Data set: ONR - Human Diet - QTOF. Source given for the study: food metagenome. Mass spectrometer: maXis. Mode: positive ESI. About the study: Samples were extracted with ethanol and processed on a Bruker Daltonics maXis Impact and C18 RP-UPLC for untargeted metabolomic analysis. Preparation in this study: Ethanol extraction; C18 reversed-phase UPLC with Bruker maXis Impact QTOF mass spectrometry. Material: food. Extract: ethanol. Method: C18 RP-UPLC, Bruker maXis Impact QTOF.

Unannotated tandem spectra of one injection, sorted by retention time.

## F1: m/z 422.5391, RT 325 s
++++ [over 60%]: 131.002
+++ [25 to 60%]: 149.011
++ [5 to 25%]: 98.975 167.020 413.980

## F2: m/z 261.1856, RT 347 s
++++ [over 60%]: 131.001
++ [5 to 25%]: 98.975 112.990 149.013 166.980 177.092
+ [up to 5%]: 86.976

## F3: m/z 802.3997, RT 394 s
++++ [over 60%]: 337.274 556.304
+++ [25 to 60%]: 557.305
++ [5 to 25%]: 140.072 152.072 188.092 220.035 294.074 338.279 350.145 478.293 538.291 539.301 558.311 568.306 586.316 587.321 604.324
+ [up to 5%]: 784.375

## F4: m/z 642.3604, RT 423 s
++++ [over 60%]: 339.290
+++ [25 to 60%]: 188.093 463.217
++ [5 to 25%]: 122.061 140.072 152.072 206.103 220.035 286.990 294.072 340.294 489.146 491.141 540.311 558.314 559.320
+ [up to 5%]: 189.096 507.159 560.330 588.329

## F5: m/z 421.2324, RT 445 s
++++ [over 60%]: 321.143 419.182 421.232
+++ [25 to 60%]: 146.982 221.053
++ [5 to 25%]: 203.044 321.212 322.145 333.173 339.219 351.183 369.198
+ [up to 5%]: 222.058

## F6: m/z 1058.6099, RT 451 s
++++ [over 60%]: 1058.606
+++ [25 to 60%]: 588.318 701.400 945.527 946.523
++ [5 to 25%]: 245.129 342.182 358.214 489.248 490.255 491.264 560.326 589.323 604.354 702.402 832.442 833.446 834.449 917.533 918.542 947.534 948.541
+ [up to 5%]: 211.147 343.183 359.211 392.194 457.293 461.257 561.325 673.399 735.391 804.440 814.486 927.568 1030.611 1031.616

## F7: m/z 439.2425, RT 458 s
++++ [over 60%]: 337.177 439.246
+++ [25 to 60%]: 338.180
++ [5 to 25%]: 339.288 355.188

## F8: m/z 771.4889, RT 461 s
++++ [over 60%]: 771.486
+++ [25 to 60%]: 184.073
+ [up to 5%]: 195.002 769.616

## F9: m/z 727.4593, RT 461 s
++++ [over 60%]: 727.462
++ [5 to 25%]: 184.073
+ [up to 5%]: 341.205 444.220 487.278 541.347 546.354

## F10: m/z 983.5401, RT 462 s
++++ [over 60%]: 983.540
+ [up to 5%]: 104.108 306.278 501.261 546.349 782.569

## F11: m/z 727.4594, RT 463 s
++++ [over 60%]: 727.460
+++ [25 to 60%]: 184.072

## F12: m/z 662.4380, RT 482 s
++++ [over 60%]: 184.073
++ [5 to 25%]: 622.031
+ [up to 5%]: 135.004 563.390

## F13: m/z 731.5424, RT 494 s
++++ [over 60%]: 184.073 377.267
++ [5 to 25%]: 185.076 378.268

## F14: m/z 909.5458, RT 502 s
++++ [over 60%]: 283.019
+++ [25 to 60%]: 909.542
++ [5 to 25%]: 146.980 184.071 285.023 286.988 301.027 341.309 443.249 599.508 627.533 628.528 649.515 650.526 668.524 723.499 782.562 783.571

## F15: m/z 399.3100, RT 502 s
++++ [over 60%]: 311.294
+++ [25 to 60%]: 339.224
++ [5 to 25%]: 115.958 163.014 295.191 312.296 321.210 337.209 378.969 399.309
+ [up to 5%]: 97.101

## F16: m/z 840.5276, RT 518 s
++++ [over 60%]: 184.073
+++ [25 to 60%]: 782.566
++ [5 to 25%]: 86.098 146.981 185.077 207.998 577.518 578.525 599.501 600.503 653.543 655.559 723.491 724.501 783.572 840.532
+ [up to 5%]: 617.511 636.522 654.552 784.577 785.491 836.605 837.591

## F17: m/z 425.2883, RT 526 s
++++ [over 60%]: 425.290
++ [5 to 25%]: 90.977

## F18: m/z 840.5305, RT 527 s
++++ [over 60%]: 184.073 782.568
+++ [25 to 60%]: 146.981 577.514 599.500 723.496 783.571
++ [5 to 25%]: 165.927 185.075 262.051 578.519 579.523 600.510 653.474 653.554 654.558 655.489 655.564 656.574 724.500 778.473 784.574 836.606 837.549 837.609 840.525
+ [up to 5%]: 838.563

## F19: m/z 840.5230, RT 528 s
++++ [over 60%]: 184.073 782.571
+++ [25 to 60%]: 577.518 723.492 783.565
++ [5 to 25%]: 146.982 185.077 576.505 578.529 579.541 599.498 600.513 601.493 653.553 655.564 656.566 724.497 779.479 784.568 785.567 837.629 838.553 840.531

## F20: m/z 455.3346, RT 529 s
++++ [over 60%]: 455.334
++ [5 to 25%]: 70.337 227.205

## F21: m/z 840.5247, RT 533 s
++++ [over 60%]: 184.074 782.565
+++ [25 to 60%]: 146.982 577.516 599.501
++ [5 to 25%]: 86.096 578.519 600.500 653.563 654.543 655.475 655.566 656.572 657.573 723.489 724.502 783.571 784.578 836.607 840.526
+ [up to 5%]: 265.253 354.312 779.475

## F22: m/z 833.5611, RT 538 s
++++ [over 60%]: 184.074
++ [5 to 25%]: 140.069 146.981 185.076 207.997 575.515 576.506 577.517 649.516 651.455 651.522 717.604 718.602 833.565
+ [up to 5%]: 578.536 652.459 773.512 775.463

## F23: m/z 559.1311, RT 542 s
++++ [over 60%]: 559.131
++ [5 to 25%]: 225.058 357.064
+ [up to 5%]: 73.048 207.032 223.062 224.063 227.043 266.995 283.055 286.011 287.014 299.062 301.066 355.075 358.068 361.030 373.096

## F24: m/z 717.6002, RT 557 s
++++ [over 60%]: 717.601
+++ [25 to 60%]: 575.503
++ [5 to 25%]: 109.101 184.075 264.270 306.281 308.291 313.273 339.288 461.362 467.409 489.397 495.437 496.440 517.426 576.509 577.514 714.486
+ [up to 5%]: 186.074 204.091 211.204 340.299 490.394 518.425 578.524

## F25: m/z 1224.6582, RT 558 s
++++ [over 60%]: 597.488
+++ [25 to 60%]: 598.493
++ [5 to 25%]: 184.075 220.038 250.050 268.060 599.492 782.569 808.585 809.586 816.519 817.525 818.514 846.528
+ [up to 5%]: 628.186 864.541

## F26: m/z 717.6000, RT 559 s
++++ [over 60%]: 717.598
+++ [25 to 60%]: 575.502
++ [5 to 25%]: 184.073 306.279 308.294 313.277 339.294 467.401 468.415 489.390 495.445 496.444 517.423 576.506 577.515 579.537 601.516
+ [up to 5%]: 185.077 340.291 439.372 462.363

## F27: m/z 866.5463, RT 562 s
++++ [over 60%]: 603.537 605.547 808.579
+++ [25 to 60%]: 606.557 749.510 809.585
++ [5 to 25%]: 71.087 95.085 137.131 146.982 184.073 185.074 208.000 267.267 293.216 604.540 605.472 607.552 625.519 626.518 750.510 782.565 810.590 866.548
+ [up to 5%]: 627.520 864.533

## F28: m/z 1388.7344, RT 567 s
++++ [over 60%]: 599.503
+++ [25 to 60%]: 600.508
++ [5 to 25%]: 220.037 250.048 601.510 628.182 740.521 790.238 808.575 818.534 819.534 848.547 866.548 1064.615 1388.726
+ [up to 5%]: 286.070

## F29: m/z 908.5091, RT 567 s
++++ [over 60%]: 283.020 305.980
+++ [25 to 60%]: 908.508
++ [5 to 25%]: 104.107 146.983 284.017 286.989 303.988 306.983 307.984 603.536 627.538 649.515 906.505
+ [up to 5%]: 85.100 95.087 133.101 341.307 717.605

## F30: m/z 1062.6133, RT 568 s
++++ [over 60%]: 597.489
+++ [25 to 60%]: 598.491
++ [5 to 25%]: 152.071 220.037 466.130 599.494 816.518 1062.616
+ [up to 5%]: 430.109 817.523

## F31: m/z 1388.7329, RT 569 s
++++ [over 60%]: 599.504
+++ [25 to 60%]: 600.506 818.537
++ [5 to 25%]: 220.037 250.048 601.517 809.589 819.541 848.553 1388.735
+ [up to 5%]: 184.072 866.548 884.582 1064.633

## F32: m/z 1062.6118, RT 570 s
++++ [over 60%]: 597.488
+++ [25 to 60%]: 598.492
++ [5 to 25%]: 220.037 466.133 599.495 816.516 817.524 1062.615
+ [up to 5%]: 250.050

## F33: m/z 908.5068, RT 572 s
++++ [over 60%]: 305.982
+++ [25 to 60%]: 283.019 908.511
++ [5 to 25%]: 104.108 284.022 286.992 303.988 306.981 603.537 649.517
+ [up to 5%]: 184.072 782.568

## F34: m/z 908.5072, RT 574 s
++++ [over 60%]: 305.981
+++ [25 to 60%]: 283.019 908.513
++ [5 to 25%]: 306.982 649.519
+ [up to 5%]: 286.993 303.984 307.984 782.566

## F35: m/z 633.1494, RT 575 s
++++ [over 60%]: 633.149
++ [5 to 25%]: 357.070
+ [up to 5%]: 73.047 223.066 224.064 225.062 227.039 266.999 268.996 281.052 282.053 283.049 285.013 286.006 287.007 299.076 300.060 301.062 302.057 341.018 342.018 343.017 344.010 355.072 356.066 358.067 359.034 359.065 360.029 361.025 371.100 372.106 373.099 431.088 619.054

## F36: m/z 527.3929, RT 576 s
++++ [over 60%]: 527.392
+ [up to 5%]: 283.260 524.614

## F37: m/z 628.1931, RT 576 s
++++ [over 60%]: 355.071
+++ [25 to 60%]: 223.064 267.000 281.050 285.009 299.063 356.070 357.068
++ [5 to 25%]: 73.047 149.045 207.032 224.064 225.044 286.008 287.009 300.064 341.018 342.020 359.031 361.025 371.100 372.105 373.096 429.088 625.034
+ [up to 5%]: 297.083

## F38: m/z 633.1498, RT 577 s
++++ [over 60%]: 633.152
++ [5 to 25%]: 73.047 355.069 356.068 357.071

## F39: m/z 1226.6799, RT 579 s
++++ [over 60%]: 599.504
+++ [25 to 60%]: 600.506
++ [5 to 25%]: 152.068 220.037 250.049 601.508 818.536 819.534 848.532 866.551
+ [up to 5%]: 263.235

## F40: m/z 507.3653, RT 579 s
++++ [over 60%]: 507.365
++ [5 to 25%]: 195.094 256.264 283.265 313.276
+ [up to 5%]: 252.126
